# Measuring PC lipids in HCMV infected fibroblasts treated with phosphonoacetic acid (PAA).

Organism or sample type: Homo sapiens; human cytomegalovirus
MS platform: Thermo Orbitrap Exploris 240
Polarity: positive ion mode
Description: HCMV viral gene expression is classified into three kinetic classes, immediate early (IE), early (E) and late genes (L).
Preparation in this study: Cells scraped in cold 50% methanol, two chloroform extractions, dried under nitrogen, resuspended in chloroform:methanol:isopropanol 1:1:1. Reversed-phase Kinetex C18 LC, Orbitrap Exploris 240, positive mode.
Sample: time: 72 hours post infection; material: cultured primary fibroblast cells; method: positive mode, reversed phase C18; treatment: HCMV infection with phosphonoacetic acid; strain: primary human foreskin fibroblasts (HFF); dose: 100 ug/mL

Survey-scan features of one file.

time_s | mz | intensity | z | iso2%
1351 | 467.8369 | 1.4e5 | - | -
1351 | 481.8890 | 1.1e5 | - | -
1351 | 471.7956 | 6.4e4 | - | -
1352 | 513.8424 | 4.3e5 | 1 | -
1352 | 379.0138 | 9.5e4 | - | -
1352 | 511.8473 | 8.7e4 | - | -
1352 | 393.0659 | 6.6e4 | - | -
1352 | 470.8118 | 6.5e4 | - | -
1352 | 485.8111 | 6.4e4 | - | -
1371 | 513.8424 | 3.3e5 | 1 | -
1371 | 467.8370 | 1.1e5 | - | -
1371 | 511.8472 | 9.8e4 | - | -
1371 | 471.7957 | 8.8e4 | - | -
1371 | 481.8893 | 8.8e4 | - | -
1374 | 467.8013 | 7.5e4 | - | -
1377 | 481.8169 | 9.2e4 | 1 | -
1377 | 509.8481 | 7.5e4 | - | -
1392 | 760.5851 | 1.2e5 | 1 | -
1392 | 786.6007 | 7.7e4 | 1 | -
1406 | 453.7849 | 1.2e5 | - | -
1406 | 511.8471 | 8.1e4 | 1 | -
1407 | 513.8424 | 4.4e5 | 1 | -
1407 | 485.8113 | 2.4e5 | - | -
1407 | 467.8370 | 1.8e5 | - | -
1407 | 471.7955 | 1.6e5 | - | -
1407 | 481.8891 | 9.1e4 | - | -
1407 | 439.8058 | 8.9e4 | - | -
1407 | 470.8114 | 8.6e4 | - | -
1407 | 453.8580 | 7.3e4 | - | -
1410 | 481.8169 | 2.3e5 | 1 | -
1410 | 467.8012 | 1.9e5 | 1 | -
1410 | 509.8483 | 1.7e5 | - | -
1410 | 495.7962 | 9.9e4 | - | -
1410 | 517.7778 | 8.7e4 | 1 | -
1410 | 499.8274 | 8.0e4 | - | -
1410 | 408.7874 | 7.9e4 | - | -
1410 | 463.8426 | 6.7e4 | - | -
1410 | 527.8586 | 6.1e4 | - | -
1431 | 350.9824 | 6.7e4 | - | -
1431 | 511.8472 | 6.2e4 | - | -
1437 | 467.8367 | 9.0e4 | - | -
1451 | 467.8370 | 6.7e4 | - | -
1465 | 513.8424 | 1.6e5 | - | -
1469 | 485.8113 | 9.2e4 | - | -
1469 | 471.7955 | 7.0e4 | - | -
1470 | 513.8423 | 2.3e5 | 1 | -
1502 | 355.0699 | 1.8e5 | - | -
1508 | 372.1007 | 6.1e4 | - | -
1512 | 371.1013 | 2.3e5 | - | -
1532 | 513.8425 | 3.6e5 | - | -
1532 | 485.8111 | 1.9e5 | - | -
1532 | 467.8370 | 1.0e5 | - | -
1532 | 350.9824 | 7.8e4 | - | -
1558 | 513.8423 | 2.0e5 | - | -
1558 | 485.8112 | 1.3e5 | - | -
1558 | 467.8368 | 1.0e5 | - | -
1558 | 471.7957 | 9.0e4 | - | -
1558 | 453.7848 | 7.0e4 | - | -
1589 | 274.2740 | 1.4e5 | - | -
1589 | 290.2689 | 7.2e4 | - | -
1590 | 295.1903 | 9.8e4 | - | -
1590 | 329.0050 | 7.1e4 | - | -
1592 | 277.1797 | 2.1e5 | - | -
1592 | 291.1955 | 7.9e4 | - | -
1592 | 327.0781 | 6.8e4 | - | -
1592 | 521.8291 | 6.4e4 | - | -
1593 | 543.3399 | 9.5e4 | 2 | -
1593 | 477.3012 | 7.6e4 | - | -
1593 | 317.1723 | 6.9e4 | - | -
1593 | 937.5722 | 6.9e4 | - | -
1593 | 587.3660 | 6.8e4 | 2 | -
1593 | 565.3531 | 6.8e4 | 2 | -
1594 | 221.1173 | 1.5e5 | - | -
1594 | 309.2059 | 8.9e4 | - | -
1594 | 980.5942 | 7.4e4 | 1 | -
1595 | 1024.6199 | 8.7e4 | 1 | -
1595 | 521.3270 | 7.8e4 | - | -
1595 | 762.2185 | 6.5e4 | - | -
1596 | 849.5189 | 1.0e5 | - | -
1596 | 249.1848 | 9.7e4 | - | -
1596 | 499.3139 | 9.3e4 | 2 | -
1596 | 722.5045 | 7.5e4 | - | -
1597 | 936.5680 | 1.2e5 | - | -
1597 | 501.4083 | 7.8e4 | - | -
1597 | 239.2249 | 7.3e4 | - | -
1598 | 804.4892 | 1.6e5 | 1 | -
1598 | 892.5420 | 1.4e5 | 1 | -
1598 | 717.4399 | 8.1e4 | - | -
1598 | 239.1489 | 6.4e4 | - | -
1599 | 760.4630 | 1.6e5 | 1 | -
1599 | 848.5153 | 1.6e5 | - | -
1599 | 672.4106 | 1.0e5 | - | -
1599 | 515.4241 | 9.8e4 | - | -
1599 | 230.2115 | 8.1e4 | - | -
1599 | 371.1627 | 7.4e4 | - | -
1599 | 997.6076 | 6.6e4 | - | -
1600 | 428.3371 | 1.1e5 | - | -
1600 | 617.8866 | 9.0e4 | - | -
1601 | 544.1374 | 1.3e5 | - | -
1601 | 595.3712 | 1.3e5 | - | -
